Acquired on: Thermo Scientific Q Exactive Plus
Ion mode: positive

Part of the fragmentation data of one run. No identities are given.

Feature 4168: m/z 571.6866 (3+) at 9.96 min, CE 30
# +++ [above 40% of base peak]
133.0859; 177.1122
# ++ [10-40%]
221.1387; 560.3417; 199.1253; 131.0702; 560.0085; 147.0653; 124.0809; 129.0546; 251.6648; 243.1513
# + [below 10%]
229.6519; 155.0991; 554.3336; 175.0968; 134.0895; 191.0915; 265.1644; 566.0132; 146.0937; 236.6417; 554.6662; 560.6757; 571.6865; 221.6405; 207.6384; 258.6539

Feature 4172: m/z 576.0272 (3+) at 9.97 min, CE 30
# +++ [above 40% of base peak]
133.0859; 177.1122
# ++ [10-40%]
221.1387; 199.1254; 243.1518; 251.6649; 229.6520; 124.0807; 155.0990
# + [below 10%]
265.1650; 207.6389; 131.0703; 273.6778; 283.1751; 175.0965; 146.0940; 221.6400; 134.0891; 270.8395; 353.2189; 243.6527; 295.6919; 327.2014; 285.5167; 164.1044; 397.2434; 239.1489; 178.1153

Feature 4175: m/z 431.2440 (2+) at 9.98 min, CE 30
# +++ [above 40% of base peak]
193.0496; 237.0759
# ++ [10-40%]
89.0598; 149.0235; 133.0859; 194.0530
# + [below 10%]
177.1119; 652.4102; 87.0442; 635.3863; 110.0362; 281.1021; 238.0797; 67.8464; 608.3834; 73.0289; 591.3596; 653.4106; 422.7306; 221.1382; 150.0268; 97.4248; 73.0654; 90.0631; 80.0549; 67.8505; 844.4523; 102.0677

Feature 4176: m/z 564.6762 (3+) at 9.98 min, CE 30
# +++ [above 40% of base peak]
133.0859; 177.1122
# ++ [10-40%]
199.1254; 221.1387; 124.0807; 155.0992; 146.0938
# + [below 10%]
164.1044; 243.1519; 131.0704; 283.1754; 168.1071; 117.0909; 175.0968; 265.1643; 199.6270; 134.0892; 177.6141; 239.1491; 327.2018; 221.6407; 190.1201; 178.1151; 155.6009; 219.1230; 309.1917; 175.6121; 197.6256

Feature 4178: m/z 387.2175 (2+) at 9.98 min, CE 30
# +++ [above 40% of base peak]
110.0363; 273.1335; 89.0598
# ++ [10-40%]
325.1288; 281.1024; 193.0499; 369.1543; 133.0860; 295.1464; 88.0232; 370.1942; 237.0761; 251.1208; 273.6353
# + [below 10%]
110.5379; 413.1806; 195.1226; 149.0236; 370.6923; 281.6467; 176.0754; 229.1077; 303.6595; 154.0626; 251.6212; 198.0888; 177.1121; 282.1060

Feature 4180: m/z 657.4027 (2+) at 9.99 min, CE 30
# +++ [above 40% of base peak]
133.0859; 657.4044
# ++ [10-40%]
177.1122; 648.8914; 205.1074; 634.8928; 221.1386; 251.6647; 117.0911; 102.0676; 229.6519; 649.3925; 243.6491
# + [below 10%]
117.0545; 124.0807; 265.6621; 131.0704; 635.3949; 273.6781; 207.6389; 161.0811; 155.0989; 287.6748; 249.1334; 243.1515; 175.0965; 265.1652; 113.0597

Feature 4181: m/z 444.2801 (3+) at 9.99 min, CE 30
# +++ [above 40% of base peak]
133.0860; 177.1123
# ++ [10-40%]
221.1388; 199.1255; 102.0677; 193.0498; 205.1074; 423.5979; 243.1518; 124.0810; 423.9327; 155.0993
# + [below 10%]
117.0550; 251.6649; 229.6526; 657.4073; 146.0939; 265.1648; 117.0908; 265.6633; 547.3326; 131.0704; 134.0893; 243.6509; 149.0236; 221.6400; 207.6384; 591.3566

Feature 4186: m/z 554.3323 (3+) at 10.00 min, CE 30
# +++ [above 40% of base peak]
133.0860; 177.1124
# ++ [10-40%]
221.1387; 199.1255; 124.0808; 129.0546; 131.0704; 155.0993; 175.0966; 146.0938; 243.1515; 153.0837
# + [below 10%]
283.1755; 117.0911; 168.1067; 265.1654; 147.0654; 197.1105; 219.1234; 164.1048; 190.1196; 191.0920; 199.6271; 134.0894; 229.6521; 235.1180; 327.2025; 206.1151

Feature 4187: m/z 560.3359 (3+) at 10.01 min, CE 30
# +++ [above 40% of base peak]
133.0860; 177.1124
# ++ [10-40%]
221.1388; 199.1255; 243.1515; 124.0807; 131.0704; 155.0992; 129.0546; 265.1650
# + [below 10%]
229.6520; 146.0939; 147.0654; 117.0910; 175.0969; 191.0918; 251.6655; 168.1070; 235.1180; 283.1757; 137.0598; 153.0834; 134.0894; 221.6402; 164.1046; 228.1291; 327.2019; 207.6395

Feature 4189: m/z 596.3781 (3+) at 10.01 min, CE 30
# +++ [above 40% of base peak]
133.0860; 177.1124
# ++ [10-40%]
221.1387; 590.7037; 591.0374; 199.1254; 229.6520; 251.6649; 585.0297; 243.1517; 124.0807
# + [below 10%]
155.0994; 273.6778; 265.1648; 207.6390; 585.3631; 131.0703; 146.0940; 591.3707; 753.4706; 283.1756; 134.0893; 596.3775; 175.0967; 300.1907; 164.1042; 775.4835; 295.6915

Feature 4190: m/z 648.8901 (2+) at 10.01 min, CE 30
# +++ [above 40% of base peak]
133.0860; 177.1123
# ++ [10-40%]
221.1388; 205.1073; 117.0911; 117.0546; 229.6521; 199.1251; 251.6650
# + [below 10%]
131.0701; 243.6503; 102.0678; 124.0807; 265.6629; 243.1510; 249.1339; 207.6388; 283.1758; 175.0966; 221.6388; 265.1647; 161.0811; 327.2019; 155.0990; 134.0897; 90.0633; 960.5859; 113.0598

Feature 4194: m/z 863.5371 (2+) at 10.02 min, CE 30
# +++ [above 40% of base peak]
863.5385; 133.0859
# ++ [10-40%]
855.5273; 177.1123; 855.0247; 221.1384; 229.6524
# + [below 10%]
251.6657; 131.0704; 856.0300; 283.1754; 175.0971; 199.1255; 273.6776; 265.1643; 1268.7955; 243.1520; 1224.7495; 1444.8844; 1400.8556; 124.0809; 1312.8024; 846.5108; 1136.7037; 1180.7203; 1356.8303; 146.0938; 1488.8927

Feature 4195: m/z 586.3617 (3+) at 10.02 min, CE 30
# +++ [above 40% of base peak]
133.0860; 177.1123
# ++ [10-40%]
221.1390; 575.0174; 574.6840; 131.0704; 147.0653; 124.0808; 243.1521; 199.1254; 129.0547
# + [below 10%]
175.0967; 155.0989; 586.3641; 580.6900; 273.6779; 229.6520; 251.6648; 569.0087; 191.0916; 581.0226; 134.0893; 270.8405; 575.3480; 265.1645; 285.5155; 146.0940; 221.6403

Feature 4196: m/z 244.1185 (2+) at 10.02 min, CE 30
# +++ [above 40% of base peak]
73.0289; 142.0266; 86.9901; 58.9957; 105.0005
# ++ [10-40%]
88.0395; 69.0704; 235.6051; 62.9906; 81.0702; 55.0186; 191.0815; 57.0706; 55.0548; 142.5288; 336.2009; 67.0547; 270.1531; 143.0345; 83.0859; 123.1169; 89.0057
# + [below 10%]
149.0343; 97.0107; 185.0096; 137.0422; 111.0264; 127.0216

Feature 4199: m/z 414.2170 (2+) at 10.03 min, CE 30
# +++ [above 40% of base peak]
237.0758; 193.0495; 89.0598
# ++ [10-40%]
149.0234; 133.0859; 110.0363; 177.1121; 87.0442; 238.0790
# + [below 10%]
194.0527; 68.0692; 88.0233; 73.0289; 281.1023; 131.0705; 110.5382; 151.0756; 221.1387; 150.0270; 97.4235; 397.3108; 176.0757; 126.0218; 73.0652; 102.0676; 90.0632; 107.0702; 80.0546

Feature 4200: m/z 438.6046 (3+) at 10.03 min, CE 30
# +++ [above 40% of base peak]
133.0859; 177.1122
# ++ [10-40%]
102.0675; 221.1385; 199.1252; 193.0495; 117.0546; 124.0806; 155.0990; 146.0940
# + [below 10%]
243.1524; 97.4238; 117.0911; 131.0704; 164.1048; 283.1760; 168.1071; 149.0235; 229.6525; 134.0892; 237.0744; 103.0390; 327.2014; 175.0965; 265.1644; 243.6511; 102.5693; 161.0815

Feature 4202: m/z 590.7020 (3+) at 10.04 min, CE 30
# +++ [above 40% of base peak]
133.0859; 177.1122
# ++ [10-40%]
221.1387; 199.1253; 243.1516; 343.1657; 229.6518; 251.6645
# + [below 10%]
155.0991; 265.1647; 124.0807; 207.6389; 273.6781; 131.0703; 283.1757; 175.0966; 146.0940; 327.2012; 270.8398; 285.5155; 134.0894; 295.6909; 353.2168; 221.6402; 239.1492; 309.1902; 168.1066; 164.1043

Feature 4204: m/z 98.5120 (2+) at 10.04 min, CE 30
# +++ [above 40% of base peak]
81.0701
# ++ [10-40%]
79.0547; 87.0043; 113.9639; 72.9377; 70.0657; 57.9355; 69.0258; 131.9743; 69.0293; 56.9429; 55.0549; 88.0044; 71.0495
# + [below 10%]
193.1159; 90.9476; 53.3193; 175.3248; 71.8147; 86.4324

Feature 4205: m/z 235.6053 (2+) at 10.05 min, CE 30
# +++ [above 40% of base peak]
73.0289; 58.9956; 86.9900; 142.0266
# ++ [10-40%]
105.0005; 62.9906; 69.0704; 57.0705; 88.0395; 55.0186; 55.0549; 81.0701; 97.0108; 67.0548; 67.8286; 67.8328; 185.0087; 83.0858; 149.0420; 111.0262; 71.0134; 79.0545; 93.0698; 95.0856; 97.4271; 143.0341; 61.0113; 89.0057

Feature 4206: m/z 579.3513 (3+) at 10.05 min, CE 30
# +++ [above 40% of base peak]
133.0859; 177.1122
# ++ [10-40%]
221.1386; 199.1254; 155.0991; 124.0807; 146.0938; 243.1517
# + [below 10%]
131.0703; 164.1044; 283.1755; 175.0967; 265.1647; 168.1072; 134.0894; 221.6400; 199.6271; 177.6139; 327.2013; 239.1497; 178.1154; 190.1203; 197.6257; 153.5992; 219.1232; 155.6012; 124.5826; 309.1902

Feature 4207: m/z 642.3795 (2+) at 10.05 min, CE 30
# +++ [above 40% of base peak]
89.0598; 642.3805; 133.0859; 103.0389
# ++ [10-40%]
177.1122; 633.8685; 117.0546; 205.1071; 619.8687; 131.0703; 221.1385; 147.0653
# + [below 10%]
634.3654; 243.6493; 117.0909; 265.6624; 175.0966; 103.0751; 219.0861; 258.6548; 280.6679; 113.0597; 620.3723; 90.0630; 251.6647; 236.6413; 175.0607; 102.0674

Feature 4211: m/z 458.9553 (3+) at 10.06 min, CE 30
# +++ [above 40% of base peak]
133.0860; 177.1123
# ++ [10-40%]
221.1388; 102.0677; 199.1254; 243.1517; 438.2737; 205.1075; 124.0809; 155.0993; 438.6079
# + [below 10%]
237.0759; 117.0547; 265.1642; 146.0938; 679.4135; 221.6388; 229.6517; 591.3588; 131.0705; 117.0910; 243.6512; 438.9413; 134.0896; 207.6391; 251.6643; 635.3889; 273.6776

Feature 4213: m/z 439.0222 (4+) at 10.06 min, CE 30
# +++ [above 40% of base peak]
133.0859; 177.1122
# ++ [10-40%]
221.1387; 124.0807; 199.1254; 155.0992; 243.1521; 146.0938
# + [below 10%]
265.1649; 283.1754; 164.1043; 327.2003; 193.0495; 134.0892; 168.1067; 199.6274; 131.0702; 221.6399; 239.1486; 178.1155; 177.6139; 175.0966; 190.1205; 229.6519; 243.6531; 415.2540; 591.3605; 371.2287

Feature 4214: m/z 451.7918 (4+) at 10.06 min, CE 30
# +++ [above 40% of base peak]
133.0859; 177.1123
# ++ [10-40%]
221.1388; 199.1254; 243.1517; 155.0992
# + [below 10%]
146.0943; 229.6520; 193.0498; 131.0702; 265.1652; 283.1759; 406.3069; 251.6643; 270.8394; 156.0772; 273.6778; 164.1044; 237.0758; 503.3079; 168.1069; 134.0890; 285.5154; 175.0966; 178.1158; 300.1911; 207.6385; 199.6267

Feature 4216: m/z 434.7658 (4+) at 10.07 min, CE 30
# +++ [above 40% of base peak]
133.0859; 177.1122
# ++ [10-40%]
124.0806; 155.0990; 199.1254; 146.0937; 221.1389
# + [below 10%]
283.1758; 168.1072; 164.1047; 134.0893; 327.2024; 243.1512; 131.0703; 175.0970; 416.2466; 178.1154; 239.1490; 371.2284; 265.1648; 415.2536; 133.5877; 193.0501; 221.6400; 199.6270; 153.5996; 398.2374; 146.5957

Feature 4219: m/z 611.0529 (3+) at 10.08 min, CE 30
# +++ [above 40% of base peak]
133.0859; 177.1122
# ++ [10-40%]
221.1386; 605.3791; 199.1255; 229.6520; 605.7124; 251.6647; 606.0466; 273.6774; 243.1517; 611.0552; 155.0990
# + [below 10%]
265.1644; 207.6385; 599.7016; 283.1752; 797.4993; 295.6919; 600.0368; 131.0704; 146.0941; 819.5117; 134.0895; 753.4710; 285.5169; 175.0966; 775.4876

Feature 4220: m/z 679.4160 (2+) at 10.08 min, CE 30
# +++ [above 40% of base peak]
133.0859; 679.4169
# ++ [10-40%]
177.1122; 670.9035; 205.1073; 221.1385; 656.9069; 671.4045
# + [below 10%]
117.0909; 102.0676; 243.6495; 251.6647; 117.0545; 131.0701; 229.6520; 265.6623; 273.6776; 243.1513; 161.0810; 657.4075; 207.6390; 249.1337; 199.1251; 283.1750; 175.0965; 124.0807; 265.1643; 1004.6281

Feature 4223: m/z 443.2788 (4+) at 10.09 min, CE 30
# +++ [above 40% of base peak]
133.0860; 354.2516; 177.1124; 372.2624
# ++ [10-40%]
221.1388; 193.0499; 199.1254; 124.0807; 155.0992; 390.2730; 237.0760; 146.0943
# + [below 10%]
265.1655; 243.1523; 149.0239; 134.0891; 229.6525; 131.0705; 168.1073; 355.2544; 336.2409; 251.6651; 221.6401; 283.1758; 164.1046; 175.0971; 371.2276; 178.1159

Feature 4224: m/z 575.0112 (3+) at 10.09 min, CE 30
# +++ [above 40% of base peak]
133.0860; 177.1123
# ++ [10-40%]
221.1388; 199.1255; 131.0704; 124.0807; 243.1517; 155.0993; 146.0939
# + [below 10%]
265.1647; 175.0968; 129.0546; 283.1760; 251.6646; 191.0917; 235.1178; 147.0654; 229.6523; 134.0892; 221.6406; 228.1282; 207.6392; 239.1487; 164.1045; 206.1149; 168.1067; 250.1409; 309.1920

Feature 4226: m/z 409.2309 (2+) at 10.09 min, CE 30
# +++ [above 40% of base peak]
110.0363
# ++ [10-40%]
89.0599; 295.1469; 317.1603; 281.1023; 193.0496; 88.0232; 133.0860; 325.1279; 110.5380; 369.1552; 237.0760
# + [below 10%]
392.2043; 295.6483; 317.6621; 273.1326; 149.0234; 413.1804; 176.0753; 303.6593; 325.6732; 198.0885; 195.1231; 392.7079; 229.1072; 251.1210; 154.0629; 304.1621

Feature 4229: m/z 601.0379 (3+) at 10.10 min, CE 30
# +++ [above 40% of base peak]
133.0859; 177.1122
# ++ [10-40%]
589.3594; 221.1387; 589.6932; 601.0386; 131.0703; 147.0653; 243.1516; 199.1252; 175.0966; 583.6840; 124.0807; 595.3641
# + [below 10%]
155.0991; 251.6647; 229.6523; 191.0916; 129.0545; 590.0275; 146.0939; 273.6777; 265.1644; 134.0894; 283.1749; 258.6544; 295.6913; 584.0209

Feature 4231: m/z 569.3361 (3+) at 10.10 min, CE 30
# +++ [above 40% of base peak]
133.0859; 177.1122
# ++ [10-40%]
221.1386; 199.1254; 124.0806; 155.0990; 131.0702; 146.0938; 243.1519
# + [below 10%]
175.0967; 168.1070; 283.1755; 129.0546; 265.1652; 147.0652; 164.1048; 134.0891; 219.1232; 235.1182; 206.1150; 199.6269; 221.6404; 190.1204; 191.0919; 327.2015; 228.1284; 153.0831; 184.1022

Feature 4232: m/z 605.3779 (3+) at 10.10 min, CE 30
# +++ [above 40% of base peak]
133.0859; 177.1122
# ++ [10-40%]
221.1386; 243.1516; 199.1253; 229.6520; 251.6651; 155.0991
# + [below 10%]
273.6781; 265.1650; 146.0938; 283.1752; 131.0702; 207.6388; 175.0967; 221.6405; 295.6913; 134.0892; 285.5160; 256.1648; 270.8403; 309.1903; 353.2172; 178.1154; 164.1044; 397.2431; 243.6531; 327.2011

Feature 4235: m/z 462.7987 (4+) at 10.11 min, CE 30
# +++ [above 40% of base peak]
133.0859; 177.1122
# ++ [10-40%]
221.1386; 199.1253; 243.1516; 155.0990; 265.1649; 251.6652; 229.6519; 146.0937
# + [below 10%]
273.6783; 270.8408; 454.5361; 207.6386; 547.3356; 283.1753; 199.6266; 134.0893; 131.0702; 285.5157; 221.6406; 454.2858; 164.1042; 168.1071; 591.3622; 243.6535; 175.0968; 295.6909

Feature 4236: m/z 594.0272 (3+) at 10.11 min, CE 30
# +++ [above 40% of base peak]
133.0859; 177.1122
# ++ [10-40%]
221.1386; 199.1253; 155.0991; 124.0806; 243.1516; 146.0939
# + [below 10%]
283.1753; 164.1045; 131.0704; 265.1645; 175.0967; 168.1069; 199.6271; 221.6405; 134.0894; 177.6138; 190.1200; 327.2022; 219.1230; 239.1488; 197.6254; 243.6542; 155.6008; 309.1925; 124.5825; 178.1152

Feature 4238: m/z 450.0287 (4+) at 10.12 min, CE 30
# +++ [above 40% of base peak]
133.0860; 177.1124
# ++ [10-40%]
221.1388; 199.1255; 124.0808; 155.0993; 146.0940; 243.1519
# + [below 10%]
283.1754; 265.1650; 168.1071; 134.0893; 164.1045; 131.0704; 221.6404; 175.0965; 327.2012; 178.1156; 199.6263; 177.6141; 124.5827; 239.1493; 243.6530; 251.6651; 190.1205; 309.1926; 155.6015; 371.2292

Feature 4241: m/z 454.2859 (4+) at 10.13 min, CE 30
# +++ [above 40% of base peak]
237.0760; 133.0859; 193.0496; 238.0793
# ++ [10-40%]
177.1122; 149.0235; 194.0530; 221.1388; 653.4146; 199.1255
# + [below 10%]
243.1517; 155.0991; 636.3885; 652.4117; 239.0810; 134.0892; 150.0269; 146.0939; 445.2462; 697.4404; 635.3852; 654.4177; 283.1751; 265.1646; 131.0704; 229.6516; 221.6401; 178.1153

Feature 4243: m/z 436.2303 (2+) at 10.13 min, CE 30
# +++ [above 40% of base peak]
237.0758; 193.0495; 89.0598
# ++ [10-40%]
149.0235; 133.0859; 110.0362; 177.1122; 238.0791
# + [below 10%]
87.0442; 73.0289; 194.0528; 88.0232; 221.1392; 131.0702; 281.1024; 90.0631; 68.0248; 110.5378; 176.0751; 156.0772; 102.0677; 175.0969; 103.0390; 73.0653; 134.0894; 97.4260; 635.3843; 80.0548

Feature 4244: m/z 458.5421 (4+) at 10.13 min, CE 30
# +++ [above 40% of base peak]
133.0859; 177.1121
# ++ [10-40%]
221.1385; 199.1253; 155.0991; 243.1516; 193.0496; 265.1642
# + [below 10%]
229.6515; 237.0756; 251.6644; 146.0936; 273.6777; 283.1751; 131.0701; 270.8401; 221.6398; 207.6386; 591.3638; 300.1903; 199.6268; 243.6521; 309.1911; 134.0892; 175.0969; 164.1041; 168.1070; 353.2170

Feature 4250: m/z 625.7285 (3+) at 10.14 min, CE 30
# +++ [above 40% of base peak]
133.0859; 177.1122
# ++ [10-40%]
620.0544; 221.1388; 620.3887; 199.1254; 243.1516; 229.6520; 251.6647; 625.7290; 155.0991; 273.6779; 614.3788
# + [below 10%]
614.7112; 207.6389; 620.7240; 265.1651; 146.0939; 295.6914; 797.4992; 131.0702; 283.1753; 819.5135; 285.5158; 797.9985; 291.1913; 841.5221; 175.0965

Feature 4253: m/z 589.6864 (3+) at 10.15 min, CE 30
# +++ [above 40% of base peak]
133.0859; 177.1122
# ++ [10-40%]
221.1387; 199.1254; 243.1514; 124.0808; 131.0702; 155.0992
# + [below 10%]
175.0966; 265.1647; 146.0938; 129.0546; 283.1755; 147.0652; 229.6527; 235.1183; 134.0893; 251.6645; 168.1068; 164.1045; 207.6388; 191.0915; 228.1284; 250.1410; 206.1153; 270.8397; 273.6794; 153.0835

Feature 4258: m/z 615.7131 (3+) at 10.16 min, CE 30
# +++ [above 40% of base peak]
133.0860; 177.1123
# ++ [10-40%]
221.1387; 604.0357; 604.3692; 615.7148; 199.1255; 147.0653; 131.0703; 243.1523; 251.6652; 229.6519
# + [below 10%]
604.7028; 191.0915; 175.0967; 598.3602; 134.0893; 155.0992; 598.6937; 273.6779; 221.6405; 265.1651; 146.0940; 610.0396; 207.6389; 129.0546; 283.1751; 610.3715

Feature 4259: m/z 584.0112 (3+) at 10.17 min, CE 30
# +++ [above 40% of base peak]
133.0860; 177.1123
# ++ [10-40%]
221.1386; 199.1254; 124.0807; 155.0992; 131.0703; 146.0939; 175.0966
# + [below 10%]
243.1516; 168.1072; 265.1653; 190.1202; 164.1042; 283.1757; 147.0655; 129.0546; 134.0893; 206.1157; 184.1019; 235.1187; 327.2021; 191.0920; 219.1236; 221.6408; 153.0836; 178.1159; 239.1497

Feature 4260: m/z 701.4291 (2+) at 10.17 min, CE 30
# +++ [above 40% of base peak]
701.4305; 133.0860
# ++ [10-40%]
177.1122; 692.9169; 205.1075; 221.1387; 693.4206; 678.9200; 229.6523
# + [below 10%]
117.0548; 102.0676; 117.0910; 265.6624; 243.6497; 251.6644; 131.0703; 199.1255; 175.0965; 679.4175; 243.1520; 273.6788; 283.1743; 295.6915; 221.6384; 161.0813; 265.1644; 207.6389; 124.0809

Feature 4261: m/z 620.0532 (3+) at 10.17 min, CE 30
# +++ [above 40% of base peak]
133.0860; 177.1123
# ++ [10-40%]
221.1387; 199.1254; 243.1517; 251.6650; 229.6521; 155.0992
# + [below 10%]
265.1646; 273.6782; 207.6388; 146.0937; 283.1754; 131.0703; 175.0966; 285.5160; 270.8406; 353.2174; 327.2021; 309.1916; 295.6917; 221.6406; 134.0893; 797.4990; 841.5285; 916.5717; 243.6542; 775.4868

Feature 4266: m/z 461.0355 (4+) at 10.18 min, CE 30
# +++ [above 40% of base peak]
133.0860; 177.1123
# ++ [10-40%]
221.1388; 199.1254; 155.0991; 146.0939; 243.1519; 193.0499
# + [below 10%]
237.0762; 265.1649; 168.1070; 283.1756; 164.1044; 221.6406; 199.6273; 134.0894; 131.0704; 327.2028; 177.6141; 415.2545; 178.1159; 243.6539; 190.1202; 175.0964; 149.0234; 371.2292; 239.1493; 229.6511

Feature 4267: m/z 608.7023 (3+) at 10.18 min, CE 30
# +++ [above 40% of base peak]
133.0860; 177.1123
# ++ [10-40%]
221.1387; 199.1255; 155.0992; 243.1519; 146.0938
# + [below 10%]
283.1754; 131.0703; 265.1645; 168.1068; 164.1046; 175.0969; 199.6271; 134.0893; 221.6403; 327.2022; 177.6141; 178.1155; 239.1490; 190.1205; 175.6124; 243.6533; 153.5995; 219.1228; 309.1916; 155.6009; 371.2280

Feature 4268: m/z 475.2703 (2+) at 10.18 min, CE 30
# +++ [above 40% of base peak]
193.0497; 89.0598; 237.0760; 133.0860
# ++ [10-40%]
149.0235; 177.1123; 87.0442; 73.0289
# + [below 10%]
194.0530; 221.1387; 110.0363; 238.0796; 102.0676; 80.0548; 696.4388; 740.4650; 679.4120; 90.0631; 199.1254; 723.4362; 73.0653; 131.0703; 281.1027; 134.0891; 124.0808; 466.7567; 117.0909; 243.1521

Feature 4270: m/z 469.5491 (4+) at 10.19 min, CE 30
# +++ [above 40% of base peak]
133.0860; 177.1124
# ++ [10-40%]
221.1387; 199.1254; 243.1519; 155.0992; 265.1652; 229.6523
# + [below 10%]
251.6654; 146.0940; 207.6390; 283.1754; 134.0895; 164.1042; 221.6402; 168.1070; 175.0969; 131.0706; 285.5159; 273.6778; 635.3851; 327.2023; 243.6535; 270.8400; 199.6273; 178.1151; 256.1654; 591.3630

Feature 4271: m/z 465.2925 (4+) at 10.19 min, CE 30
# +++ [above 40% of base peak]
133.0860; 177.1123
# ++ [10-40%]
193.0497; 221.1388; 237.0762; 199.1254; 155.0993; 243.1518; 265.1651; 149.0237
# + [below 10%]
146.0939; 229.6519; 283.1751; 131.0704; 251.6651; 164.1046; 221.6400; 168.1069; 207.6390; 175.0970; 134.0893; 199.6268; 327.2031; 679.4120; 696.4440; 243.6539; 309.1908; 177.6143

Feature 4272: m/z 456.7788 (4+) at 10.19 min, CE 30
# +++ [above 40% of base peak]
133.0860; 177.1124
# ++ [10-40%]
199.1254; 221.1387; 155.0992; 146.0939
# + [below 10%]
168.1071; 283.1756; 164.1047; 175.0967; 134.0893; 131.0702; 243.1522; 327.2024; 239.1494; 415.2535; 371.2281; 221.6400; 178.1159; 144.5942; 265.1648; 237.0763; 133.5877; 153.5994; 177.6141; 459.2830; 197.6259; 193.0502
